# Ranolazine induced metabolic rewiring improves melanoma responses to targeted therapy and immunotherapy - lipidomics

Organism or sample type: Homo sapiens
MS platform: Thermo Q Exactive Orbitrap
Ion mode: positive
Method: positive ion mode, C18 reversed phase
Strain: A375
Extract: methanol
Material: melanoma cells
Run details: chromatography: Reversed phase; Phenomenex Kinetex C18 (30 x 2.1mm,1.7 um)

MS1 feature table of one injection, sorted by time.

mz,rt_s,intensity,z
860.5401,155,1.3e5,-
461.2864,155,1.3e5,-
517.3136,155,8.9e4,-
533.3087,155,7.9e4,-
503.3332,155,6.3e4,-
517.3485,155,5.5e4,-
515.3338,155,5.5e4,-
515.2982,155,5.1e4,-
812.5901,156,2.5e5,1
803.5616,156,2.4e5,-
774.5653,156,1.6e5,-
479.4827,156,1.2e5,-
855.5731,158,3.1e5,-
505.4003,158,2.6e5,-
865.5792,158,1.8e5,-
520.5093,158,1.7e5,-
915.5932,158,1.5e5,-
640.1950,159,3.1e5,1
847.6534,159,2.5e5,1
824.5798,159,2.0e5,-
887.6842,159,1.9e5,-
688.5271,159,1.6e5,-
707.4557,159,1.1e5,-
800.5873,159,9.3e4,-
427.3781,159,9.1e4,-
665.6204,159,7.6e4,-
873.6681,160,3.0e5,1
866.5886,160,1.6e5,-
198.1491,160,7.4e4,-
914.6342,162,1.1e5,-
678.5425,163,3.2e5,-
462.1463,163,2.7e5,1
714.5064,163,2.4e5,1
679.4484,163,2.4e5,-
445.1199,163,2.1e5,1
183.1362,163,2.0e5,-
1486.0780,163,1.8e5,1
1451.0896,163,1.8e5,-
255.1593,163,9.8e4,-
327.1801,163,6.7e4,-
923.6848,164,3.3e5,-
899.6834,164,3.3e5,1
835.6521,164,3.2e5,-
429.3726,164,3.1e5,-
861.6671,164,3.0e5,-
649.4005,164,2.1e5,-
913.6989,164,1.8e5,-
752.5600,164,1.6e5,-
715.5465,164,1.5e5,-
185.0767,164,1.3e5,-
1442.0981,164,9.2e4,-
237.1488,164,8.9e4,-
175.1118,164,6.3e4,-
925.6990,165,3.0e5,-
682.5607,165,1.8e5,-
728.5586,165,1.2e5,-
215.1282,165,9.2e4,-
311.1855,165,7.7e4,-
714.2127,167,2.3e5,3
939.7137,167,1.5e5,-
239.1276,167,7.5e4,-
1441.0968,168,2.7e5,-
1450.1224,168,2.3e5,1
826.6430,169,2.4e5,-
1476.1258,169,2.1e5,-
625.5177,169,1.6e5,-
183.6398,169,1.6e5,-
223.0968,169,1.0e5,-
325.2009,169,8.6e4,-
1463.1468,170,2.2e5,-
757.6235,170,2.1e5,-
190.3944,170,2.0e5,-
184.0696,170,1.4e5,-
848.6219,171,2.6e5,-
886.6265,171,1.7e5,-
783.6369,171,1.6e5,-
220.6737,171,1.1e5,-
772.5248,173,2.6e5,-
196.6475,173,2.3e5,-
651.5339,173,1.4e5,-
857.6562,173,9.7e4,-
688.5261,174,3.1e5,-
803.6475,174,2.7e5,-
829.6791,174,2.3e5,-
861.7029,174,1.4e5,-
849.7056,174,9.3e4,-
1132.7688,175,2.0e5,-
853.6621,175,1.8e5,-
859.6721,175,1.5e5,-
863.7188,176,3.0e5,-
364.2609,176,2.9e5,-
888.6480,176,2.6e5,1
1487.1198,176,2.4e5,-
828.6615,176,2.3e5,-
561.5241,176,2.1e5,-
851.6390,176,2.1e5,-
591.5353,176,1.3e5,-
893.7272,178,3.2e5,1
879.7111,178,3.0e5,-
390.2764,178,2.6e5,-
540.5349,178,2.4e5,-
197.1514,178,1.7e5,-
653.5495,178,1.4e5,-
800.5566,179,3.1e5,1
1498.1122,179,3.0e5,1
624.6407,179,2.6e5,-
896.6794,179,2.0e5,-
282.2790,179,2.0e5,-
1470.0856,179,1.6e5,-
582.5097,179,1.4e5,-
1474.1166,179,1.3e5,-
826.5698,179,1.2e5,-
1472.1089,179,1.0e5,-
860.6847,180,3.0e5,-
858.6651,180,2.6e5,-
834.6633,180,2.6e5,-
387.2890,180,2.0e5,-
877.7367,180,1.3e5,-
658.5402,181,2.9e5,-
566.5511,181,2.3e5,-
523.4723,181,2.3e5,-
825.6859,181,1.9e5,-
878.6679,181,1.8e5,1
285.2424,181,1.7e5,-
634.5405,183,3.2e5,1
550.6292,183,2.8e5,-
311.2581,183,2.4e5,-
854.6702,183,2.2e5,1
865.7365,183,7.6e4,-
916.6797,184,1.5e5,-
264.2684,184,1.3e5,-
389.3052,184,1.1e5,-
299.2583,184,1.1e5,-
666.6874,185,2.5e5,-
599.5442,185,1.8e5,-
595.5299,188,2.7e5,-
781.5670,188,2.5e5,-
617.5121,188,1.9e5,-
918.6941,188,1.9e5,-
894.6941,189,3.3e5,1
876.6855,189,3.3e5,-
620.5980,189,2.7e5,-
667.5274,189,2.3e5,-
361.2739,189,2.1e5,-
832.6206,189,1.6e5,-
624.2362,189,1.5e5,-
387.2896,189,1.5e5,-
882.7007,189,1.3e5,-
479.2973,189,7.6e4,-
600.5567,190,2.8e5,-
834.6360,190,2.3e5,-
565.5209,190,1.8e5,-
337.2738,190,1.8e5,-
327.2895,190,1.2e5,-
475.3016,190,8.5e4,-
634.6141,191,3.3e5,-
1416.9918,191,2.8e5,-
920.7099,191,2.8e5,1
790.6695,191,2.5e5,-
652.5883,191,2.2e5,-
547.4729,191,1.8e5,-
555.5354,193,3.0e5,-
1451.9939,193,2.2e5,1
587.5054,193,2.1e5,-
1392.9941,193,1.8e5,-
631.5666,193,1.6e5,-
786.6359,194,2.8e5,-
598.5778,194,1.8e5,-
880.7148,194,1.7e5,-
625.5201,194,1.7e5,-
672.5927,194,1.6e5,-
1377.9819,195,2.6e5,-
843.7304,195,2.2e5,-
1497.0531,195,2.1e5,1
780.5652,195,2.0e5,-
1442.0035,195,1.6e5,-
523.4729,195,1.5e5,-
662.6452,196,2.6e5,-
922.7253,196,1.4e5,-
628.5377,196,1.1e5,-
1483.0420,196,7.8e4,-
565.5564,198,2.5e5,1
886.7259,198,2.1e5,-
1379.9930,198,1.4e5,-
832.7136,199,3.2e5,1
664.6608,200,2.4e5,-
858.7316,200,2.0e5,-
696.6508,202,2.1e5,1
678.6765,202,1.4e5,-
1465.0803,202,9.8e4,-
748.7924,202,5.8e4,-
1480.1015,203,1.2e5,-
297.2430,203,6.0e4,-
360.2387,204,4.5e4,-
724.6822,205,2.4e5,1
698.6666,205,1.7e5,-
663.6289,205,1.1e5,-
420.2239,205,4.5e4,-
327.2174,207,3.7e4,-
237.1127,208,4.3e4,-
